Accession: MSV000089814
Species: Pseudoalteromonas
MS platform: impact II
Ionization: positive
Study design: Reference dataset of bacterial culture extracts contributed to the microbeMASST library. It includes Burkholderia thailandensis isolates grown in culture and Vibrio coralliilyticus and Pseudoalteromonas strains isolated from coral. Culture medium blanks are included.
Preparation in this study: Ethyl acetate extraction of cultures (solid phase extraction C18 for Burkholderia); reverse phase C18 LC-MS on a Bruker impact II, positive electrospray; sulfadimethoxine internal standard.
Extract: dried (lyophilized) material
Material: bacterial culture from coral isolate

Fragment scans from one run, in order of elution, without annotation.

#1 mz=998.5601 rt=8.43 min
984.547; 6
985.550; 3
996.546; 64
998.562; 100

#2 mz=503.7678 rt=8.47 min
156.174; 11
341.837; 20
342.171; 5
493.275; 4
503.768; 100

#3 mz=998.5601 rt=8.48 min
981.532; 2
984.546; 4
985.546; 2
996.546; 46
998.561; 100

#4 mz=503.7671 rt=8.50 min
156.175; 9
341.839; 25
342.168; 7
503.768; 100

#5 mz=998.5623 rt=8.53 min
984.543; 3
985.548; 2
996.545; 33
998.560; 100

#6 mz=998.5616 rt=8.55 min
981.534; 1
984.547; 3
985.550; 1
996.548; 26
998.561; 100

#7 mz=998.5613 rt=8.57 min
925.545; 1
981.536; 2
984.545; 3
985.548; 2
996.546; 23
998.561; 100

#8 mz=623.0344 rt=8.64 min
289.945; 15
331.954; 25
351.959; 18
353.954; 14
393.970; 32
413.976; 22
415.972; 17
455.989; 19
475.994; 30
477.989; 40
540.006; 72
558.019; 25
623.032; 100

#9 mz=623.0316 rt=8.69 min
125.992; 19
289.943; 19
331.954; 25
351.958; 17
393.971; 43
413.974; 18
415.973; 19
455.988; 31
475.991; 37
477.989; 37
540.006; 79
558.020; 26
623.030; 100

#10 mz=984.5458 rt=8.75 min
911.532; 2
912.536; 1
939.526; 1
940.527; 1
967.522; 2
968.524; 1
984.548; 100

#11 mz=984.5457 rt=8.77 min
911.533; 2
912.537; 1
939.529; 1
940.529; 1
950.501; 1
966.541; 1
967.523; 2
968.526; 1
984.548; 100

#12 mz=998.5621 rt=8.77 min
925.544; 1
926.552; 1
953.541; 1
954.542; 1
981.538; 2
982.538; 1
984.545; 1
996.547; 6
998.562; 100

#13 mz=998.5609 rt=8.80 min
925.544; 1
926.555; 1
953.543; 1
981.540; 2
982.542; 1
996.546; 6
998.563; 100

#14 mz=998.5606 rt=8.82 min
925.542; 1
981.535; 2
982.543; 1
996.546; 6
998.562; 100

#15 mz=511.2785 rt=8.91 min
109.101; 6
183.076; 7
493.268; 11
511.277; 100

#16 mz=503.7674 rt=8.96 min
70.065; 5
112.087; 5
156.175; 7
340.849; 6
341.836; 10
501.791; 8
503.767; 100

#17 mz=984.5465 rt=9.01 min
911.528; 1
912.534; 1
939.530; 1
967.521; 2
968.524; 1
984.547; 100

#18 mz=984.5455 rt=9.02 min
911.536; 1
912.532; 1
940.522; 1
967.522; 2
968.524; 1
984.546; 100

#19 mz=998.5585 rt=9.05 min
523.326; 1
925.545; 1
981.538; 2
982.540; 1
996.546; 5
998.562; 100

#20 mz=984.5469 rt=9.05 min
911.530; 1
967.521; 2
968.517; 1
984.546; 100

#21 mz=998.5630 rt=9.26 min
925.547; 1
981.534; 1
996.549; 5
998.561; 100

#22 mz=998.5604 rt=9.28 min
981.538; 1
982.539; 1
996.544; 4
998.561; 100

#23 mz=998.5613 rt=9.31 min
981.537; 2
982.536; 1
996.544; 4
998.562; 100

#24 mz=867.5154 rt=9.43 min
148.086; 4
210.960; 6
262.117; 3
374.281; 5
434.301; 19
435.304; 5
487.326; 6
505.340; 16
677.419; 6
849.508; 16
850.508; 5
867.516; 100

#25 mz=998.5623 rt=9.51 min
925.545; 1
981.534; 2
998.562; 100

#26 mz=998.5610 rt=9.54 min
981.536; 1
998.563; 100

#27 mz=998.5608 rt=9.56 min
981.531; 1
998.562; 100

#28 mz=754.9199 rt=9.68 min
100.040; 3
156.175; 4
208.059; 4
420.217; 7
438.227; 19
439.231; 6
450.261; 6
493.270; 8
501.782; 4
511.279; 100
512.283; 30
513.285; 5

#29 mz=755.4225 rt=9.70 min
126.019; 5
208.061; 4
392.223; 3
402.209; 4
420.219; 8
438.228; 20
439.229; 6
475.260; 5
493.270; 11
494.268; 3
501.782; 5
511.280; 100
512.284; 30
513.286; 7

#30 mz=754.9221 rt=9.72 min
126.018; 5
246.078; 4
392.226; 4
402.206; 3
420.217; 8
438.229; 21
439.232; 5
450.262; 4
475.257; 4
476.256; 3
493.270; 10
494.273; 4
501.781; 4
511.280; 100
512.284; 30
513.286; 6

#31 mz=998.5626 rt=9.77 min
484.269; 1
925.548; 1
953.536; 1
981.538; 2
982.543; 1
998.562; 100

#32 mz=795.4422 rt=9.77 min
100.039; 4
109.102; 4
126.019; 7
208.060; 6
229.160; 3
235.133; 4
246.076; 8
279.174; 5
321.187; 4
374.210; 4
392.221; 6
420.217; 7
438.228; 13
439.230; 4
475.256; 4
493.271; 8
511.280; 100
512.283; 29
513.286; 4

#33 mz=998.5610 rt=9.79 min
484.269; 1
925.542; 1
981.538; 1
982.539; 1
998.562; 100

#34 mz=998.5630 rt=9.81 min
484.271; 1
925.547; 1
981.538; 2
982.538; 1
998.562; 100

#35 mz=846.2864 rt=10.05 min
72.080; 10
105.033; 5
131.049; 37
138.055; 5
186.958; 6
196.088; 6
208.959; 100
209.962; 10
210.957; 84
211.961; 8
214.119; 16
224.083; 7
229.093; 10
229.118; 8
246.145; 12
303.001; 11
305.000; 10
328.161; 5
329.146; 7
360.188; 8
457.112; 6
459.111; 8
459.255; 79
460.259; 19
827.261; 10
829.256; 9
844.286; 26
846.283; 29

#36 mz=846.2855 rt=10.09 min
72.080; 8
131.049; 42
186.957; 6
196.088; 7
208.959; 100
209.963; 10
210.957; 89
211.961; 9
212.091; 5
214.119; 19
224.083; 7
229.093; 12
229.118; 9
246.145; 13
303.002; 11
305.000; 10
326.134; 4
328.162; 7
329.146; 9
360.188; 8
457.111; 9
459.110; 8
459.256; 91
460.259; 20
827.261; 8
829.258; 8
844.286; 28
846.285; 35

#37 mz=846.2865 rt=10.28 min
72.081; 8
131.049; 34
184.959; 5
196.088; 7
208.959; 88
209.963; 9
210.957; 84
211.961; 8
214.118; 15
224.083; 6
229.093; 9
229.117; 8
246.144; 11
303.002; 10
304.999; 9
328.161; 5
329.145; 9
343.161; 4
360.188; 8
386.039; 4
457.112; 8
459.110; 9
459.255; 100
460.258; 21
827.259; 8
829.257; 9
844.285; 25
846.284; 30

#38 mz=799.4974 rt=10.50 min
283.226; 100
284.230; 18
376.260; 8
424.245; 28
425.248; 5
799.496; 15

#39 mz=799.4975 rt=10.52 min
283.227; 100
284.229; 18
376.259; 7
424.246; 29
425.249; 5
799.496; 15

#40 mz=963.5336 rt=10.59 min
139.086; 4
183.077; 4
229.159; 4
297.243; 51
298.246; 9
451.246; 9
459.265; 4
469.256; 8
477.275; 17
478.279; 5
495.286; 100
496.289; 29
497.293; 4
963.535; 7

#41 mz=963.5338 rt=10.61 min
139.086; 3
183.076; 4
229.159; 4
297.242; 50
298.246; 9
451.245; 9
459.264; 4
469.255; 9
477.275; 17
478.277; 6
495.285; 100
496.288; 30
497.292; 4
963.532; 8

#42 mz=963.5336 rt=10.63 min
139.087; 3
183.076; 4
297.242; 49
298.245; 9
433.235; 3
451.245; 9
459.264; 4
469.255; 9
477.274; 17
478.278; 5
495.284; 100
496.288; 30
497.292; 4
963.532; 7

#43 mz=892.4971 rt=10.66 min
155.010; 3
216.063; 4
252.233; 4
271.227; 8
283.227; 68
284.230; 12
406.236; 6
412.247; 4
424.246; 100
425.249; 23

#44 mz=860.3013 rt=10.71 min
86.096; 19
131.049; 39
196.088; 8
200.139; 6
208.960; 100
209.964; 9
210.958; 93
211.961; 7
212.091; 5
224.084; 6
228.135; 20
229.094; 12
229.118; 9
246.145; 14
303.002; 12
305.000; 10
326.136; 7
342.177; 7
343.163; 14
360.188; 10
471.128; 10
473.127; 9
473.272; 100
474.275; 24
841.275; 8
843.275; 9
858.303; 30
860.301; 33

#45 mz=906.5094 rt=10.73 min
252.232; 5
283.227; 63
284.230; 10
406.236; 5
424.246; 100
425.249; 20

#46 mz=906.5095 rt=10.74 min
155.010; 4
216.063; 4
252.232; 6
283.226; 83
284.230; 15
363.192; 3
406.235; 6
424.245; 100
425.248; 21

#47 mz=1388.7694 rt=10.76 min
283.227; 26
284.230; 4
406.235; 17
407.239; 3
424.245; 100
425.249; 18
906.508; 34
907.512; 15
908.513; 4

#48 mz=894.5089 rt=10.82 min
216.063; 3
240.233; 4
271.227; 68
272.231; 12
351.194; 4
394.236; 6
412.246; 100
413.249; 19

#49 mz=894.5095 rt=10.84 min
216.063; 3
240.232; 4
271.226; 69
272.230; 11
351.193; 4
394.235; 7
412.245; 100
413.249; 19

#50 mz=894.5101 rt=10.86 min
216.063; 3
240.232; 4
271.227; 67
272.230; 11
351.193; 4
394.236; 6
412.246; 100
413.249; 19

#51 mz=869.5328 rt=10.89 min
128.070; 3
131.049; 3
148.087; 3
190.097; 2
191.081; 2
191.103; 2
226.118; 2
234.975; 3
250.099; 2
262.119; 3
279.145; 2
329.016; 2
358.285; 3
376.296; 4
412.248; 2
418.306; 4
436.317; 21
437.320; 5
459.256; 4
489.346; 4
507.354; 19
508.357; 6
661.427; 2
679.438; 5
680.443; 2
851.523; 10
852.527; 5
869.532; 100
